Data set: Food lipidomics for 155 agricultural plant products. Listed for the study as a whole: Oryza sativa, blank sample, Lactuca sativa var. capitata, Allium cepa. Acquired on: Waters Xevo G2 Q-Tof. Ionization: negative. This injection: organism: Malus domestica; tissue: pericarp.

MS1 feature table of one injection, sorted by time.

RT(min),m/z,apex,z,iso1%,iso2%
7.94,671.465,2.1e2,-,-,-
7.94,139.049,1.8e2,-,-,-
7.94,147.028,1.8e2,-,-,-
7.94,112.998,1.3e2,-,-,-
7.94,699.511,1.2e2,-,-,-
7.95,144.881,3.1e2,-,-,-
7.95,863.795,2.2e2,-,-,-
7.96,864.789,4.3e2,-,-,-
7.96,221.840,3.3e2,-,-,-
7.96,693.453,2.9e2,-,-,-
7.96,115.007,2.7e2,-,-,-
7.96,697.501,1.3e2,-,-,-
7.98,137.031,4.6e2,-,-,-
7.98,878.803,4.3e2,-,-,-
7.98,322.721,2.9e2,-,-,-
7.98,1018.837,2.9e2,-,-,-
7.98,157.930,2.4e2,-,-,-
7.98,199.804,4.0e2,-,-,-
7.98,257.817,9.9e1,-,-,-
7.99,197.809,5.4e2,-,-,-
7.99,485.289,3.2e2,-,-,-
7.99,221.906,1.6e2,-,-,-
8.00,159.974,2.4e2,-,-,-
8.00,115.004,4.7e2,-,-,-
8.00,123.055,3.9e2,-,-,-
8.01,139.007,1.2e2,-,-,-
8.02,195.812,4.5e2,-,-,-
8.02,106.042,1.8e2,-,-,-
8.02,162.841,1.0e2,-,-,-
8.03,138.019,2.0e2,-,-,-
8.03,671.473,2.8e2,-,-,-
8.03,261.897,2.2e2,-,-,-
8.03,148.047,1.5e2,-,-,-
8.03,164.892,1.2e2,-,-,-
8.04,221.906,1.7e2,-,-,-
8.05,669.459,3.6e2,-,-,-
8.05,221.844,3.0e2,-,-,-
8.06,144.880,4.8e2,-,-,-
8.06,147.029,3.7e2,-,-,-
8.06,243.952,1.8e2,-,-,-
8.07,485.285,2.3e2,-,-,-
8.07,157.051,1.8e2,-,-,-
8.07,877.799,9.7e1,-,-,-
8.08,324.712,2.0e2,-,-,-
8.08,121.037,1.8e2,-,-,-
8.08,1291.997,9.7e1,-,-,-
8.08,695.473,4.4e2,-,-,-
8.08,322.719,3.1e2,-,-,-
8.08,201.958,2.0e2,-,-,-
8.09,695.484,2.9e2,-,-,-
8.09,146.967,2.6e2,-,-,-
8.09,162.840,2.6e2,-,-,-
8.10,127.051,1.9e2,-,-,-
8.10,136.052,1.5e2,-,-,-
8.11,320.719,2.8e2,-,-,-
8.11,432.632,1.4e2,-,-,-
8.11,221.845,2.3e2,-,-,-
8.11,187.944,2.1e2,-,-,-
8.11,696.476,1.1e2,-,-,-
8.11,146.964,3.0e2,-,-,-
8.12,109.038,4.9e2,-,-,-
8.12,219.851,2.3e2,-,-,-
8.12,122.035,2.2e2,-,-,-
8.13,115.002,2.0e2,-,-,-
8.13,107.027,1.3e2,-,-,-
8.13,695.470,3.3e2,-,-,-
8.13,669.450,1.6e2,-,-,-
8.14,136.049,1.8e2,-,-,-
8.14,148.050,2.7e2,-,-,-
8.14,110.033,2.6e2,-,-,-
8.14,300.206,2.5e2,-,-,-
8.14,146.966,1.9e2,-,-,-
8.15,695.457,2.7e2,-,-,-
8.16,133.014,5.8e2,-,-,-
8.16,136.053,1.5e2,-,-,-
8.16,147.026,2.0e2,-,-,-
8.17,219.848,3.3e2,-,-,-
8.17,991.883,1.7e2,-,-,-
8.17,144.058,1.0e2,-,-,-
8.17,693.451,1.3e2,-,-,-
8.18,159.973,2.3e2,-,-,-
8.19,914.782,3.5e2,1,56,-
8.19,300.199,2.6e2,-,-,-
8.19,159.978,2.5e2,-,-,-
8.19,139.010,1.0e2,-,-,-
8.19,322.716,3.0e2,-,-,-
8.19,137.035,2.3e2,-,-,-
8.19,344.187,1.4e2,-,-,-
8.19,134.893,1.0e2,-,-,-
8.20,101.933,2.5e2,-,-,-
8.20,135.045,1.7e2,-,-,-
8.20,879.814,5.6e2,-,-,-
8.20,121.040,2.7e2,-,-,-
8.20,320.719,2.2e2,-,-,-
8.21,807.731,3.3e2,-,-,-
8.21,162.840,1.9e2,-,-,-
8.21,697.484,1.7e2,-,-,-
8.21,219.849,3.4e2,-,-,-
8.21,146.962,1.3e2,-,-,-
8.22,102.930,1.3e2,-,-,-
8.23,696.474,1.8e2,-,-,-
8.23,195.808,3.9e2,-,-,-
8.23,127.051,1.6e2,-,-,-
8.23,144.056,1.5e2,-,-,-
8.23,257.822,1.2e2,-,-,-
8.24,199.808,3.3e2,-,-,-
8.24,344.184,1.9e2,-,-,-
8.24,160.846,1.7e2,-,-,-
8.24,691.444,1.1e2,-,-,-
8.25,115.004,2.0e2,-,-,-
8.25,162.892,1.3e2,-,-,-
8.26,892.826,3.9e2,-,-,-
8.26,137.008,1.5e2,-,-,-
8.26,319.228,2.4e2,-,-,-
8.27,197.804,5.4e2,-,-,-
8.27,893.818,2.0e2,-,-,-
8.27,146.963,1.7e2,-,-,-
8.27,133.011,4.6e2,-,-,-
8.28,147.033,2.3e2,-,-,-
8.28,701.686,1.6e2,-,-,-
8.28,1018.838,1.4e2,-,-,-
8.29,136.051,2.1e2,-,-,-
8.29,122.036,1.6e2,-,-,-
8.29,130.041,2.0e2,-,-,-
8.30,101.935,2.1e2,-,-,-
8.30,159.978,2.0e2,-,-,-
8.30,143.954,2.3e2,-,-,-
8.30,695.476,2.5e2,-,-,-
8.30,137.036,2.1e2,-,-,-
8.31,133.011,4.9e2,-,-,-
8.31,106.039,3.3e2,-,-,-
8.31,187.940,1.9e2,-,-,-
8.31,134.893,1.5e2,-,-,-
8.31,691.427,1.2e2,-,-,-
8.31,121.044,1.6e2,-,-,-
8.31,146.968,1.2e2,-,-,-
8.32,136.047,2.1e2,-,-,-
8.33,671.458,2.3e2,-,-,-
8.33,300.201,2.6e2,-,-,-
8.33,195.817,1.7e2,-,-,-
8.34,159.973,3.0e2,-,-,-
8.34,199.807,2.9e2,-,-,-
8.34,807.732,1.1e2,-,-,-
8.35,146.971,1.7e2,-,-,-
8.35,147.027,3.2e2,-,-,-
8.35,322.717,3.0e2,-,-,-
8.35,171.069,1.4e2,-,-,-
8.35,697.498,1.2e2,-,-,-
8.36,148.054,1.2e2,-,-,-
8.36,138.020,1.1e2,-,-,-
8.36,133.014,4.7e2,-,-,-
8.36,319.226,1.1e2,-,-,-
8.37,195.814,3.4e2,-,-,-
8.37,142.883,2.2e2,-,-,-
8.37,805.701,1.5e2,-,-,-
8.37,122.034,1.5e2,-,-,-
8.37,231.940,1.0e2,-,-,-
8.37,115.006,3.2e2,-,-,-
8.37,669.465,2.3e2,-,-,-
8.37,135.055,1.0e2,-,-,-
8.38,197.809,3.8e2,-,-,-
8.38,144.883,4.0e2,-,-,-
8.38,671.464,1.7e2,-,-,-
8.39,133.038,1.2e2,-,-,-
8.40,320.718,3.2e2,-,-,-
8.40,805.721,4.5e2,-,-,-
8.40,123.057,2.2e2,-,-,-
8.41,219.843,2.9e2,-,-,-
8.41,148.053,2.7e2,-,-,-
8.41,115.004,3.7e2,-,-,-
8.41,324.711,1.6e2,-,-,-
8.42,146.966,4.2e2,-,-,-
8.42,107.024,1.2e2,-,-,-
8.42,147.030,1.5e2,-,-,-
8.43,130.040,2.8e2,-,-,-
8.43,106.043,2.9e2,-,-,-
8.43,162.892,2.0e2,-,-,-
8.44,195.808,2.9e2,-,-,-
8.44,695.497,3.6e2,-,-,-
8.44,692.435,2.0e2,-,-,-
8.44,485.277,1.6e2,-,-,-
8.45,226.897,3.4e2,-,-,-
8.45,197.809,3.2e2,-,-,-
8.45,231.932,2.0e2,-,-,-
8.45,245.950,1.6e2,-,-,-
8.45,147.027,3.3e2,-,-,-
8.45,159.981,3.1e2,-,-,-
8.45,101.933,1.6e2,-,-,-
8.45,322.716,4.2e2,-,-,-
8.45,133.040,1.1e2,-,-,-
8.46,142.882,4.5e2,-,-,-
8.46,197.804,3.7e2,-,-,-
8.46,320.717,3.1e2,-,-,-
8.46,257.821,2.1e2,-,-,-
8.46,199.804,1.8e2,-,-,-
8.47,219.845,3.8e2,-,-,-
8.47,148.048,2.4e2,-,-,-
8.48,146.966,2.8e2,-,-,-
8.48,430.623,1.3e2,-,-,-
8.48,144.927,1.7e2,-,-,-
8.48,134.037,2.3e2,-,-,-
8.48,185.912,1.2e2,-,-,-
8.48,231.936,1.2e2,-,-,-
8.48,139.002,1.2e2,-,-,-
8.49,322.722,3.3e2,-,-,-
8.49,137.006,1.6e2,-,-,-
8.49,671.467,3.0e2,-,-,-
8.49,999.834,2.4e2,-,-,-
8.50,133.016,4.3e2,-,-,-
8.50,999.854,2.2e2,-,-,-
8.50,106.040,1.9e2,-,-,-
8.50,695.484,2.9e2,-,-,-
8.50,318.717,1.5e2,-,-,-
8.52,199.803,3.0e2,-,-,-
8.52,255.817,1.4e2,-,-,-
8.52,697.484,1.3e2,-,-,-
8.52,1000.820,2.0e2,-,-,-
8.52,669.453,2.0e2,-,-,-
8.53,221.846,4.0e2,-,-,-
8.53,134.029,2.9e2,-,-,-
8.53,324.711,1.1e2,-,-,-
8.53,124.050,1.2e2,-,-,-
8.54,322.716,3.6e2,-,-,-
8.54,101.933,2.2e2,-,-,-
8.54,158.895,1.5e2,-,-,-
8.54,144.882,4.4e2,-,-,-
8.54,110.039,1.5e2,-,-,-
8.54,142.884,3.6e2,-,-,-
8.54,147.027,1.9e2,-,-,-
8.55,134.037,1.7e2,-,-,-
8.56,197.805,4.3e2,-,-,-
8.56,319.232,2.1e2,-,-,-
8.56,115.008,1.4e2,-,-,-
8.56,320.722,4.0e2,-,-,-
8.57,133.014,4.3e2,-,-,-
8.57,148.054,1.2e2,-,-,-
8.58,124.052,2.9e2,-,-,-
8.59,147.031,2.4e2,-,-,-
8.59,101.935,2.3e2,-,-,-
8.59,999.853,1.2e2,-,-,-
8.60,146.965,3.7e2,-,-,-
8.60,177.857,1.7e2,-,-,-
8.60,199.806,2.0e2,-,-,-
8.61,195.809,5.0e2,-,-,-
8.61,160.979,2.4e2,-,-,-
8.61,696.480,1.1e2,-,-,-
8.61,144.879,3.2e2,-,-,-
8.61,137.010,2.1e2,-,-,-
8.61,122.036,1.5e2,-,-,-
8.61,136.046,1.1e2,-,-,-
8.62,142.884,3.0e2,-,-,-
8.62,159.977,2.0e2,-,-,-
8.63,160.847,1.1e2,-,-,-
8.64,106.040,2.1e2,-,-,-
8.64,669.448,1.5e2,-,-,-
8.64,123.059,1.9e2,-,-,-
8.64,182.840,1.2e2,-,-,-
8.65,107.026,1.9e2,-,-,-
8.65,318.717,1.2e2,-,-,-
8.65,147.029,3.7e2,-,-,-
8.65,195.810,3.5e2,-,-,-
8.66,144.882,3.6e2,-,-,-
8.66,142.879,2.4e2,-,-,-
8.66,136.050,1.3e2,-,-,-
8.67,324.707,4.6e2,-,-,-
8.67,694.478,1.3e2,-,-,-
8.67,137.007,1.8e2,-,-,-
8.67,124.049,1.7e2,-,-,-
8.68,693.497,4.6e2,-,-,-
8.68,187.941,4.3e2,-,-,-
8.69,139.053,1.5e2,-,-,-
8.70,159.976,2.0e2,-,-,-
8.70,907.824,2.2e2,-,-,-
8.70,160.842,1.4e2,-,-,-
8.70,1102.932,1.3e2,-,-,-
8.70,182.834,2.5e2,-,-,-
8.70,1101.958,2.4e2,-,-,-
8.71,255.824,2.6e2,-,-,-
8.71,691.442,5.2e2,-,-,-
8.71,826.560,1.7e2,-,-,-
8.71,286.759,9.8e1,-,-,-
8.72,221.844,4.9e2,-,-,-
8.72,802.556,1.9e2,-,-,-
8.72,182.839,1.6e2,-,-,-
8.72,696.473,5.2e2,-,-,-
8.72,324.712,3.3e2,-,-,-
8.72,320.717,3.0e2,-,-,-
8.72,101.934,1.9e2,-,-,-
8.72,115.004,3.2e2,-,-,-
8.73,123.057,2.3e2,-,-,-
8.73,694.501,2.0e2,-,-,-
8.73,699.507,2.7e2,-,-,-
8.74,146.973,1.9e2,-,-,-
8.74,693.446,3.9e2,-,-,-
8.74,200.857,2.6e2,-,-,-
8.75,199.804,3.8e2,-,-,-
8.75,699.495,3.5e2,-,-,-
8.75,322.718,3.4e2,-,-,-
8.75,319.226,2.6e2,-,-,-
8.75,158.895,2.4e2,-,-,-
8.75,692.447,1.4e2,-,-,-
8.75,991.842,1.2e2,-,-,-
8.75,669.451,6.1e2,-,-,-
8.75,320.713,2.7e2,-,-,-
8.75,157.930,1.4e2,-,-,-
8.76,835.758,4.7e2,-,-,-
8.76,195.813,4.3e2,-,-,-
8.76,134.894,2.6e2,-,-,-
8.76,288.756,1.6e2,-,-,-
8.77,671.472,4.3e2,-,-,-
8.77,693.496,3.0e2,-,-,-
8.77,947.788,1.4e2,-,-,-
8.77,124.053,1.3e2,-,-,-
8.77,324.715,1.2e2,-,-,-
8.77,121.040,1.9e2,-,-,-
8.77,162.892,1.8e2,-,-,-
8.77,137.030,1.4e2,-,-,-
8.78,144.880,5.1e2,-,-,-
8.78,695.463,4.5e2,-,-,-
8.78,255.828,2.5e2,-,-,-
8.78,187.944,1.8e2,-,-,-
8.79,322.715,3.1e2,-,-,-
8.79,693.460,2.3e2,-,-,-
8.79,138.016,1.9e2,-,-,-
8.80,835.774,2.7e2,-,-,-
8.80,319.227,2.0e2,-,-,-
8.80,946.779,1.4e2,-,-,-
8.81,243.890,1.4e2,-,-,-
8.81,133.017,3.3e2,-,-,-
8.81,136.053,1.8e2,-,-,-
8.82,123.054,2.3e2,-,-,-
8.82,191.855,2.2e2,-,-,-
8.82,324.715,1.1e2,-,-,-
8.83,101.940,1.6e2,-,-,-
8.83,835.756,2.0e2,-,-,-
8.84,696.474,1.9e2,-,-,-
8.84,318.718,1.1e2,-,-,-
8.84,102.932,1.9e2,-,-,-
8.85,221.842,3.4e2,-,-,-
8.85,146.966,3.6e2,-,-,-
8.85,136.048,1.1e2,-,-,-
8.87,669.443,2.4e2,-,-,-
8.87,109.043,5.2e2,-,-,-
8.87,322.722,4.2e2,-,-,-
8.87,123.054,3.2e2,-,-,-
8.88,322.717,2.9e2,-,-,-
8.88,187.946,2.4e2,-,-,-
8.88,199.807,2.1e2,-,-,-
8.88,125.037,1.0e2,-,-,-
8.89,219.849,4.7e2,-,-,-
8.89,221.848,2.1e2,-,-,-
8.89,182.837,1.6e2,-,-,-
8.89,344.193,3.0e2,-,-,-
8.89,134.038,2.0e2,-,-,-
8.89,669.441,1.9e2,-,-,-
8.89,226.903,1.6e2,-,-,-
8.90,197.812,4.5e2,-,-,-
8.90,162.894,1.9e2,-,-,-
8.90,159.979,1.8e2,-,-,-
8.90,106.045,1.6e2,-,-,-
8.90,134.895,1.2e2,-,-,-
8.90,430.626,1.1e2,-,-,-
8.91,122.034,1.1e2,-,-,-
8.91,695.473,2.5e2,-,-,-
8.92,106.037,1.6e2,-,-,-
8.93,144.883,3.6e2,-,-,-
8.93,124.052,1.1e2,-,-,-
8.93,110.039,2.5e2,-,-,-
8.93,696.477,1.0e2,-,-,-
8.94,221.840,2.9e2,-,-,-
8.94,115.007,1.9e2,-,-,-
8.94,293.178,2.7e2,-,-,-
8.94,227.941,1.6e2,-,-,-
8.95,142.883,3.8e2,-,-,-
8.95,697.475,1.3e2,-,-,-
8.96,197.809,4.3e2,-,-,-
8.96,199.807,2.2e2,-,-,-
8.97,695.475,3.6e2,-,-,-
8.97,182.839,1.2e2,-,-,-
8.97,324.711,2.7e2,-,-,-
8.97,136.054,1.4e2,-,-,-
8.98,139.009,1.3e2,-,-,-
8.98,146.961,2.0e2,-,-,-
8.98,219.842,1.6e2,-,-,-
8.98,116.926,1.4e2,-,-,-
8.99,142.882,3.1e2,-,-,-
8.99,696.466,1.8e2,-,-,-
8.99,148.051,1.5e2,-,-,-
8.99,107.024,1.7e2,-,-,-
9.00,134.038,2.2e2,-,-,-
9.00,110.046,1.8e2,-,-,-
9.00,124.054,1.8e2,-,-,-
9.01,189.865,1.1e2,-,-,-
9.01,159.972,1.3e2,-,-,-
9.02,243.952,2.8e2,-,-,-
9.02,115.002,2.4e2,-,-,-
9.02,300.204,2.1e2,-,-,-
9.03,147.029,4.3e2,-,-,-
9.03,195.812,3.8e2,-,-,-
9.03,322.717,2.8e2,-,-,-
